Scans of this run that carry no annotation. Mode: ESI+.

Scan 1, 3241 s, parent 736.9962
strong (>30%): 552.9670 468.8761 510.8150 525.7120
medium (5-30%): 384.9660 426.7740 658.9681 88.0690 526.1060 399.7691 585.0040 441.7370 400.6840 356.8240 512.8770 103.0480 540.0731 383.8681 621.9691 537.9620 425.8071 483.8250

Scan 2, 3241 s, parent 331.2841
strong (>30%): 98.9720
medium (5-30%): 56.9950 95.0250 91.0980 148.9521 313.2770 70.9760 96.9780 123.0570 81.0391 229.0420 271.0730 176.9730 83.0350 92.0230 223.9921 108.0081 102.0581 109.0940 68.9970 223.1461
weak (<5%): 72.9841

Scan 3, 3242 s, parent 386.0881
strong (>30%): 357.7130 225.0600 225.9880
medium (5-30%): 222.1730 240.0511 239.1070 74.0201 221.0910 91.0660 73.0230 300.1200 295.9970 149.0340 327.0330 299.1090 149.8360 166.9230 228.0701 355.6520 227.1390
weak (<5%): 295.0750 281.8681

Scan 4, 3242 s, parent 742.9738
strong (>30%): 537.9061 619.9291 510.7810 495.8700
medium (5-30%): 469.2890 411.9200 453.8940 700.8230 537.0950 425.6691 509.9170 618.7690 511.1950 467.9870 441.7141 483.8100 383.9541 619.1560 354.6660 493.8081 439.7080 577.8441

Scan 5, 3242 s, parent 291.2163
strong (>30%): 121.0410 56.9500 197.0450
medium (5-30%): 99.1310 123.0631 97.1330 105.0660 94.9950 249.0230 71.0900 108.9501 89.0990 231.1931 101.0311 213.0230 107.1290 263.1010 163.0090 54.9500 93.0480 245.0231 150.9730

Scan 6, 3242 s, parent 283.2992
strong (>30%): 142.0941 88.0701
medium (5-30%): 54.9391

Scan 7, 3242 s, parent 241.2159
strong (>30%): 57.0390 68.9821 54.9211 102.0941 83.0580 97.0730 223.0750 71.0041 123.0440 95.1010 111.1521 105.0070 185.1910 135.0681 157.1111 80.9940 84.9620 108.9740 153.0600 107.1321
medium (5-30%): 195.0020 93.1151

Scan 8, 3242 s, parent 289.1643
strong (>30%): 98.9691 88.0550 121.1620 229.1270
medium (5-30%): 56.9161 83.0350 84.9680 97.1030 54.9810 135.0270 71.0670 148.9881 119.0190 95.1260 81.0251 123.0580 242.9880 107.0430 200.9540 73.0960 231.0770 60.0020

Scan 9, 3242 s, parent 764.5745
strong (>30%): 184.1010
medium (5-30%): 102.0730 679.5180 625.4790 86.0910 103.0770 526.2010

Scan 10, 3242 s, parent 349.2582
strong (>30%): 102.1421 147.0540
medium (5-30%): 88.1001 148.8840 57.0580 229.0780 98.8921 228.7360 59.9920 85.0091 212.8311 331.1900 119.0041
weak (<5%): 111.1131 161.0160 162.9871

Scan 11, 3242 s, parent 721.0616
strong (>30%): 88.1251
medium (5-30%): 554.8210 660.9050 431.8290 524.8940 100.1290 512.7430 527.1411 470.8540 501.9070 136.1420 402.8140 426.7320 703.4131 388.6740 646.9081 540.8231 74.0471
weak (<5%): 446.8541 529.0980 430.7730 184.0300

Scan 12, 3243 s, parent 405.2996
strong (>30%): 298.1140 228.1071 227.0491 148.9500 57.0070 70.9500 363.4060 85.0670 222.9301 226.0201 344.9960 301.0121 222.1490 296.0010 224.9150 238.8531
medium (5-30%): 240.0910 224.0570 151.1690 230.1530 102.0751 297.0650

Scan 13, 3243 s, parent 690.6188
strong (>30%): 369.4060 184.0490
medium (5-30%): 548.8610 549.1890 70.9670 147.1080 510.4101 84.9030 540.5511 163.1100 161.1820 437.1080 455.2750 134.9770 66.9990 464.9891 672.2030 96.9711 503.3091 484.2461 123.0720 644.5370

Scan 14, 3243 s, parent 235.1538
strong (>30%): 57.0220 179.0741
medium (5-30%): 122.9370 217.1550 95.0940 101.0790
weak (<5%): 121.0290

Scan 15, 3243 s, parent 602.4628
strong (>30%): 102.1181
medium (5-30%): 412.7180 454.7770 400.8231 413.2050 427.8540 88.0730 511.8521 265.1740 81.0690 496.8651 153.1170 399.7000 94.0330 428.2490 469.8060 468.8070 112.1230 457.4810 262.2880 400.0590 371.3010

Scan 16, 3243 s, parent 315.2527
strong (>30%): 139.0780 203.0640 91.0360 149.0341 121.0711 92.1140 71.0471 56.9101 54.8931 81.0341
medium (5-30%): 185.1010 97.0020 226.0401 227.1471 150.0151 93.0660 68.9611 111.1370 225.1270 151.0780 82.9451 88.0311

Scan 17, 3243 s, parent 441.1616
strong (>30%): 98.9670 352.0840
medium (5-30%): 356.9620 88.0940 398.8050
weak (<5%): 111.1190 59.0101 355.0420 385.2850

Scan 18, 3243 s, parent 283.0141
strong (>30%): 142.1091 88.0650
medium (5-30%): 54.9921

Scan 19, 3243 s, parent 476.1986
strong (>30%): 372.1750 300.9390 223.0200 226.9911 241.1380 142.1691 298.0760 239.1800 227.8810 241.9401 240.2061 167.0510 225.9860 221.9081 149.1851 168.8851
medium (5-30%): 296.8740 300.1541 295.8580 220.9980 225.1290 358.1211

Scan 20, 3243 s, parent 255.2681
strong (>30%): 56.9720 68.9631 83.0291 95.0550 97.0930 85.1210 172.9320 71.0970
medium (5-30%): 99.0590 114.0270 199.1900 111.0471 149.1060 124.9740 195.0491 237.2610 142.0630 143.0940 104.9770 213.0460 167.0071 151.0521

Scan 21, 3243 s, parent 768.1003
strong (>30%): 552.9821 184.0500 584.9310 88.1101 384.6890 73.9550 510.8441 529.5571
medium (5-30%): 627.5970 468.8170 427.0850 560.0030 620.2520 632.1880 586.3180 653.3600 525.5530 436.3521 442.8361 539.7510 426.6831 750.1410

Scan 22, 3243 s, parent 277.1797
strong (>30%): 236.0160 57.0201 235.0260 222.0051 158.0401 218.0080 187.0690 159.9760 221.0320 250.1231 166.0500 88.9160 91.0521 135.0060 192.0111 146.0530 57.9130 108.0321
medium (5-30%): 120.0690 203.1580 138.0100 260.0881

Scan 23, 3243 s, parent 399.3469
strong (>30%): 88.0680
medium (5-30%): 356.8111 56.9330 249.1100 267.2080 71.0321 129.0300 358.8790 277.2340 102.0050 372.9250 101.0970 198.9901 111.1100 295.1980 202.9721 57.9651
weak (<5%): 85.0460 84.1080

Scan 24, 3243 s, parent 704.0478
strong (>30%): 552.8990 468.7701 510.8820
medium (5-30%): 356.7860 426.9091 584.9960 538.5621 384.9410 483.6510 399.8500 495.9180 183.7960 580.7010 673.3011 380.2121 184.2350 469.7650 581.8271 686.4460 427.2320 484.1111 465.8130

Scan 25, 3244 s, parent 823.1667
strong (>30%): 102.0731 551.9171 88.0751 524.8650 583.7660 552.2800 467.8340 488.4391 184.0201 480.8580 553.3831
medium (5-30%): 717.0700 524.4820 654.0000 382.7400 550.2570 615.0861 426.1660 562.0750 555.8360 550.8710 386.0640

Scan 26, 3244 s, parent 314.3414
strong (>30%): 225.1870 91.0210 54.9730 92.0841 148.9660 149.9321
medium (5-30%): 99.0200 56.9631 226.0961

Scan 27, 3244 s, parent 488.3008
strong (>30%): 74.0790 327.3510
medium (5-30%): 119.0790 102.0971 88.0251 127.0710 442.2001 57.0850 143.1300
weak (<5%): 135.0390 347.3230 143.8620 225.1040 242.2081

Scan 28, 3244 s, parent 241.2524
strong (>30%): 54.9491 56.9860 97.0880 69.0511 223.0890 83.0051 104.9290 185.0571 111.0730 71.0331
medium (5-30%): 94.9770 134.9790 73.0350 199.0331 85.0260 109.0510 157.0161 80.9780 125.0331 225.0210 107.1270 120.8900

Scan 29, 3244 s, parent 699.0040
strong (>30%): 225.0450 240.0181 220.9810 239.0410 295.0840 296.0601 149.0591 299.1671 299.9951 222.0141 370.2130 166.9560
medium (5-30%): 225.9720 369.0760 557.0150 589.0150 472.8300 150.1780 635.0820 73.0830 530.0850 227.1140

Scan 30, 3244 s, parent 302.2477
strong (>30%): 99.0780
medium (5-30%): 213.1850 54.9011 141.0421 57.0410
weak (<5%): 101.9810 105.0810

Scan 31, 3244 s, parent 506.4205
strong (>30%): 88.1100 123.0920
medium (5-30%): 89.0250 410.9801 489.4500 433.9491 102.0210 485.2281
weak (<5%): 451.3350 412.1060 489.7860 247.1270 143.1700

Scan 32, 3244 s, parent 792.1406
strong (>30%): 184.0790 775.3900 315.2440
medium (5-30%): 120.9180 661.8921 443.8130 554.8740 137.9430 107.0810 532.7910 553.8851 600.0800 622.5720 373.1940 521.8720 651.4850 534.8680 534.2881 408.0660 284.7920 542.5890 536.9300

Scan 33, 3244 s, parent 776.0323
strong (>30%): 510.9220 715.9661 578.9300 468.8570 605.9990 384.8460 514.8680 542.8701 426.7490 441.8531 541.8290
medium (5-30%): 526.8121 102.0570 553.0580 427.0900 469.2260 483.8071 591.8911 515.8290 498.9101 399.7500 315.2801

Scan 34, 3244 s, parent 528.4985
strong (>30%): 102.1421
medium (5-30%): 103.1410 184.0890 104.1040

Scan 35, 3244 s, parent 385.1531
strong (>30%): 227.0291 225.0470 223.1070 358.8600
medium (5-30%): 301.0460 225.9460 149.0131 221.0570 239.1030 91.0140 299.0750 72.9560 241.1980 169.0610 240.8890 150.9410 228.9520 166.9811 74.0800 298.0900 297.0630 240.1210

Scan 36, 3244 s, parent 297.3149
strong (>30%): 227.0970 224.9790 54.8980 56.9990
medium (5-30%): 91.0430 81.0001 225.9810 69.0571 229.0770 73.0190 97.1160 83.0990 71.1040 92.9980 282.9911 281.1690 74.9520 74.0790 181.0050 95.0591 121.0601 133.0640

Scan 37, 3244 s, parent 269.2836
strong (>30%): 99.0601 54.9571
medium (5-30%): 56.9051 81.0870 68.9980

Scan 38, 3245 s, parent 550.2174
strong (>30%): 384.7780 426.8210 468.8560 356.7980
medium (5-30%): 510.9580 240.1371 239.0440 372.2061 240.9690 222.1530 221.1110
weak (<5%): 223.0260 383.8950 241.9890

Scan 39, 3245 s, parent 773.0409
strong (>30%): 221.1410 225.0911 239.0540 222.0190 296.1681 298.9570 295.1351 539.9330 226.1091 507.8640 166.9571 239.9970 226.9070 712.8921 183.9000
medium (5-30%): 423.7001 368.9901 300.0960 465.8620 549.8661 313.1320 511.8311

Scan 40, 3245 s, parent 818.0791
strong (>30%): 553.0480 184.0600 384.7990 468.8161 495.6521 526.1560 385.1600 398.6960 399.7821 393.4480
medium (5-30%): 510.9320 585.0420 456.7230 529.3030 480.3351 758.0440 426.8610 299.2380 207.2221 492.2030 524.0281 549.8910

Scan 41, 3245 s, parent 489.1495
strong (>30%): 419.0190 105.0100 401.0070 411.2220 122.8451 74.0311
medium (5-30%): 418.4600 367.0921 94.9780 119.0310 328.3670 427.0960 424.1300 453.2161 58.9240 137.1400 91.1210 410.8310 350.1140 432.9710 344.7980 166.9980

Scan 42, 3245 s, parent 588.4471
strong (>30%): 101.9750 520.9640 356.4100 342.1770 567.7050 398.2610 146.0901 359.9610 277.0800 191.0500 398.8451 511.3940 402.1440 365.0060 561.0870
medium (5-30%): 333.1540 245.2821 570.5150 522.6460 461.0930 434.9000 153.0311

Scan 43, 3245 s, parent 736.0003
strong (>30%): 102.0281 552.0110
medium (5-30%): 524.8480 455.9370 509.7730 657.8360 383.7090 398.7220 468.0650 514.0280 102.9940 584.3640 411.6560 620.7540 538.8041 621.0720 515.4940 482.0230
weak (<5%): 510.2210 557.0170 183.9881

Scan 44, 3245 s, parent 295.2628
strong (>30%): 225.0690
medium (5-30%): 91.0851 73.0471 226.9520 56.9821

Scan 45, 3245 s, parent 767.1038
strong (>30%): 102.0970 551.6801 183.8610 541.0660
medium (5-30%): 524.8540 103.0620 74.0030 201.0470 482.6520 591.0881 530.2030 733.4670 468.1330 568.7470 370.2490 411.8881 381.2830 499.2000 87.9780 70.8830 543.9280 552.0340

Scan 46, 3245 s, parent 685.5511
strong (>30%): 570.5900 360.0750 359.0110
medium (5-30%): 355.2001 430.0181 220.9790 429.0640 355.8460 419.9830 149.0871 224.9860 73.0300 299.0571 430.4601 239.1980 570.9680 342.0310
weak (<5%): 356.1500 240.1361 426.1260 526.8510 571.5891

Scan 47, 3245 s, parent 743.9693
strong (>30%): 620.9540 538.9291 511.8380 412.7900 496.8210 454.7380 525.7660
medium (5-30%): 469.7300 427.8020 399.7450 428.8371 356.7520 578.8391 483.9360 400.9200 484.8351 468.8191 356.3850 426.6820 684.7761 358.9411 537.8420

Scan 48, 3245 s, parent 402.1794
strong (>30%): 99.0550 226.0710 225.1201 296.1461 240.1420 239.0461 222.0201 300.0480 221.0940 171.1170 295.0810
medium (5-30%): 314.1700 100.0761 167.0111 228.0300 73.0321 185.1240 168.0430 299.2331 148.9711 128.9700 90.9820

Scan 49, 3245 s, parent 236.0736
strong (>30%): 219.0430 180.1010 141.0820 102.0910 58.0020 95.0041
medium (5-30%): 179.1810 58.9750 104.0350 178.8510 83.0860 158.9580 89.0620 135.0890 42.9500 161.8580 96.0700 76.9970 133.0670 56.0120 70.9810 81.0570

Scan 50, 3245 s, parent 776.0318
strong (>30%): 102.1380 580.9010 428.6990 485.9170 544.9041 513.0560 358.8361 87.9211 470.8680
medium (5-30%): 443.7831 594.0180 608.0870 511.9150 517.1691 548.9970 470.5001 402.9730 517.7391 468.7750 397.4590 516.7800 528.0240

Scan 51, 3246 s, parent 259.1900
strong (>30%): 111.0620 129.1320 175.1441 94.9420 149.0000 123.0241 203.0730 121.1050 163.0400 189.0381 81.0490 69.0281 98.9630
medium (5-30%): 217.1641 171.0560 231.0491 42.9150 212.9800 147.1621 66.9350 145.0190 133.1390

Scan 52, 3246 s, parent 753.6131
strong (>30%): 184.0650
medium (5-30%): 185.0670 186.1390
weak (<5%): 466.8600

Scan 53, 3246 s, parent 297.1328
strong (>30%): 227.0470 225.0580
medium (5-30%): 73.0191 56.9501 54.9891 91.0181 68.9510 229.0161 283.2280 81.0151 281.1020 226.0490 93.0070 71.0770 282.8761 111.0491 97.0080 74.9430 109.1181 125.1441
weak (<5%): 134.9991

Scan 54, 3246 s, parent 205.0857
strong (>30%): 149.9600 177.8580 188.0030 132.9011 149.0030 115.0161
medium (5-30%): 108.9391 122.0421 164.0311 146.0501 134.8670 88.0460 148.1771 159.8670 125.1461 123.0011 96.9101 191.1820 83.0470 145.0581 80.9910 108.0460

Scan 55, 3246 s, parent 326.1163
strong (>30%): 241.9321 58.9830
medium (5-30%): 57.0430 121.0540 183.1780 71.0480 85.1020 283.9590 117.0700 265.9901 273.1821
weak (<5%): 165.0791 175.0470

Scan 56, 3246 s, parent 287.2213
strong (>30%): 68.9731 99.0740
medium (5-30%): 54.9920 57.0140 123.0091 124.9130 160.8920 227.0741 107.0500 109.0780 269.0350 231.0721 94.9990 147.1391 83.0920 175.1470 97.0920 113.0650 143.0980 171.0591 271.1850 228.9890

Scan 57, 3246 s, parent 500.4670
strong (>30%): 74.0651
medium (5-30%): 102.0960 88.0800 75.0451

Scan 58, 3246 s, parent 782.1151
strong (>30%): 184.0370
medium (5-30%): 185.1071 88.9351 587.9421 387.0011 470.7130 555.9741 555.0340

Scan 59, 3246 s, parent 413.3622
strong (>30%): 102.0530
medium (5-30%): 357.6590 71.0440 101.0290 74.0800 358.0500 56.9940 110.9930 385.8010 87.9841 267.1800 295.0830 128.9720 312.2170 58.9681 114.9140
weak (<5%): 171.1570 367.6821 148.9770 300.1691 276.9211 269.1160

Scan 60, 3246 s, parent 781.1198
strong (>30%): 88.0581 551.9570 583.9980
medium (5-30%): 524.9380 425.8990 509.8751 399.7690 550.9791 482.8900 183.9580 583.5700 355.8270 468.0981 576.3301 651.9141 467.7900 587.8181 598.7440 722.3071 554.7800 523.8180 557.0260

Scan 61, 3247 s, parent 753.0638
strong (>30%): 184.0660 632.9960 552.9670
medium (5-30%): 384.7480 584.8180 526.1010 468.9650 441.1711 510.6660 426.7790 511.1340 548.9640 483.8830 539.9150 468.5441 469.7471 735.3810 509.6221 582.8350 398.6720 623.9041 102.0330

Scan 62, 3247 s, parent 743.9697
strong (>30%): 539.9070 512.9040 183.9900 497.7901 621.7921 622.1511
medium (5-30%): 485.3801 455.9860 428.7131 455.6700 620.9180 413.7761 401.0150 470.4050 496.9460 495.2591 400.6680 495.6050 538.9770 471.3511 483.7740 384.6911

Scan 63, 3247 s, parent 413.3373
strong (>30%): 129.0210 357.7851 295.1830 111.0860 70.9380 249.2251 59.0070 386.0310 267.0270 56.9910 101.0720 146.9801 74.0191 100.0560 348.7160
medium (5-30%): 131.1391 195.0861 88.0540 355.8840 209.0310 121.0700 327.2050

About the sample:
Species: Homo sapiens
Acquired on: Orbitrap Eclipse
Preparation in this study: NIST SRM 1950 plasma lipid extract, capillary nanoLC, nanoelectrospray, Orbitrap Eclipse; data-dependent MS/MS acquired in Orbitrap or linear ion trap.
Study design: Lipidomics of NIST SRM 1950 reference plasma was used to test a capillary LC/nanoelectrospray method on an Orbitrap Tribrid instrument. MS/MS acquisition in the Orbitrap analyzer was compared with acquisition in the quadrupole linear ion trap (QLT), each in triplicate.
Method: MS/MS in quadrupole linear ion trap
Material: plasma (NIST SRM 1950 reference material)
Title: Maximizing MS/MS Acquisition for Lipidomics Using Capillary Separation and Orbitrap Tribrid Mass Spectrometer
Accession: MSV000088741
